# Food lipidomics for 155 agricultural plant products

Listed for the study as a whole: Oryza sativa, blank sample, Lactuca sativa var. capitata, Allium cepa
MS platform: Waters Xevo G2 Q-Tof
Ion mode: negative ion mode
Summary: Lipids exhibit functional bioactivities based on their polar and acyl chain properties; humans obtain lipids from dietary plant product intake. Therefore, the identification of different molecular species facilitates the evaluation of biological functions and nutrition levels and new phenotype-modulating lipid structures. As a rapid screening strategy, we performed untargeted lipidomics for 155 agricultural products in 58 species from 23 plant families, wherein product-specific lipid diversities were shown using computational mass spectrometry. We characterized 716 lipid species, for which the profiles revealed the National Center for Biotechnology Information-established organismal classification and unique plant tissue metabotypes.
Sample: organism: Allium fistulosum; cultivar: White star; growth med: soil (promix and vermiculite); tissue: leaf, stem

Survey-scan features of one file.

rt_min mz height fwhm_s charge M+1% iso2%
5.18 1081.4150 1.2e3 7 - - -
5.18 992.5343 1.1e3 5 - - -
5.20 939.7900 1.4e3 8 - - -
5.20 940.7271 1.2e3 9 - - -
5.20 1079.4202 1.0e3 7 1 63 -
5.20 1082.3971 8.8e2 6 1 102 -
5.22 937.5350 5.0e5 7 1 74 42
5.22 951.5497 1.3e4 7 1 83 51
5.22 938.7079 6.5e3 6 - - -
5.22 954.5318 5.1e3 10 1 70 26
5.22 981.5337 1.4e3 9 - - -
5.25 927.5075 2.7e3 11 1 79 81
5.25 938.7709 2.2e3 9 - - -
5.25 197.8083 1.3e3 15 - - -
5.28 1051.5139 5.8e3 11 - - -
5.28 1053.5178 2.9e3 11 1 48 -
5.28 976.5630 2.5e3 11 1 81 -
5.28 988.5650 1.1e3 6 - - -
5.28 320.7136 9.6e2 6 - - -
5.28 1003.5618 8.6e2 9 - - -
5.30 976.5519 2.6e3 12 1 79 -
5.30 975.5675 1.9e3 8 - - -
5.30 842.6748 9.3e2 7 - - -
5.31 991.5319 9.5e2 5 - - -
5.34 804.6513 5.5e3 6 1 56 -
5.34 879.6387 1.0e3 4 1 67 -
5.34 786.6409 1.7e3 7 - - -
5.35 786.6495 1.3e3 4 - - -
5.37 195.8084 1.0e3 9 - - -
5.37 814.5977 8.7e2 4 - - -
5.38 717.6059 9.1e2 3 - - -
5.38 700.6139 1.1e3 3 - - -
5.38 843.5995 8.9e2 7 1 31 -
5.39 690.5808 9.4e2 3 - - -
5.39 700.5986 1.5e3 3 - - -
5.40 1240.8279 9.5e2 4 - - -
5.40 180.8410 1.0e3 14 - - -
5.41 857.6255 8.6e2 5 - - -
5.41 574.4735 2.1e3 1 - - -
5.41 870.6731 1.9e3 5 - - -
5.41 796.5828 1.4e3 4 - - -
5.41 974.7245 8.7e2 5 1 66 -
5.42 765.6189 3.5e3 5 1 51 15
5.42 672.5685 1.6e3 4 1 45 43
5.42 699.5927 1.2e3 4 - - -
5.42 682.6001 3.3e3 4 1 62 -
5.42 860.6393 1.5e3 4 1 68 53
5.43 573.4540 3.1e3 5 - - -
5.43 811.6246 3.0e3 6 1 58 -
5.43 801.5983 1.3e3 4 - - -
5.43 515.4485 9.9e2 4 - - -
5.43 871.6736 9.6e2 4 1 38 -
5.44 574.4579 2.0e3 4 - - -
5.46 570.5273 5.9e4 5 1 38 9
5.46 606.5033 5.4e3 4 1 44 30
5.46 1000.7353 1.8e3 5 1 60 -
5.46 109.0403 9.7e2 6 - - -
5.48 616.5333 2.3e4 5 1 43 11
5.48 633.5229 1.2e3 6 - - -
5.48 180.8386 1.2e3 9 - - -
5.48 643.5331 9.1e2 6 1 56 -
5.50 788.6558 2.1e3 7 - - -
5.50 1463.0598 1.8e3 4 1 109 60
5.52 928.5217 1.4e3 10 - - -
5.52 1005.5400 9.1e2 5 - - -
5.54 937.5371 6.0e4 6 1 81 42
5.54 798.6025 6.9e3 9 1 49 18
5.54 1052.5154 3.3e3 6 1 67 31
5.54 954.5275 2.9e3 6 1 60 31
5.54 1051.5176 2.9e3 6 - - -
5.54 976.5595 1.8e3 6 1 93 48
5.54 952.5543 1.4e3 7 - - -
5.54 951.5466 1.3e3 9 - - -
5.57 531.4424 3.2e3 6 1 43 -
5.57 927.5058 1.8e3 8 1 55 83
5.57 975.5611 1.2e3 6 - - -
5.58 990.5029 9.7e2 7 - - -
5.59 989.4944 8.8e2 3 - - -
5.60 684.6159 5.7e3 5 1 46 12
5.60 701.6089 2.0e3 5 1 42 -
5.60 638.6112 1.2e3 5 - - -
5.61 676.5878 1.1e3 4 1 33 -
5.62 674.5883 2.0e3 5 - - -
5.63 855.6371 1.6e3 2 1 81 44
5.64 881.6531 7.1e3 5 1 57 26
5.66 871.6273 1.9e3 6 1 60 -
5.66 1029.7284 1.6e3 4 - - -
5.66 158.9752 1.6e3 11 - - -
5.66 842.5903 1.5e3 3 - - -
5.67 727.6267 3.2e3 4 1 35 -
5.67 716.5976 3.9e3 5 1 45 -
5.67 743.6164 3.5e3 4 1 40 -
5.67 840.6055 3.3e3 5 - - -
5.67 680.6258 3.1e3 3 - - -
5.68 726.6280 6.0e3 4 1 48 19
5.68 778.5870 1.3e3 4 1 62 23
5.68 696.6163 1.2e3 4 1 43 -
5.68 976.7381 3.2e3 6 1 80 -
5.69 680.6191 2.7e3 6 1 63 -
5.69 718.5971 2.0e3 5 1 51 -
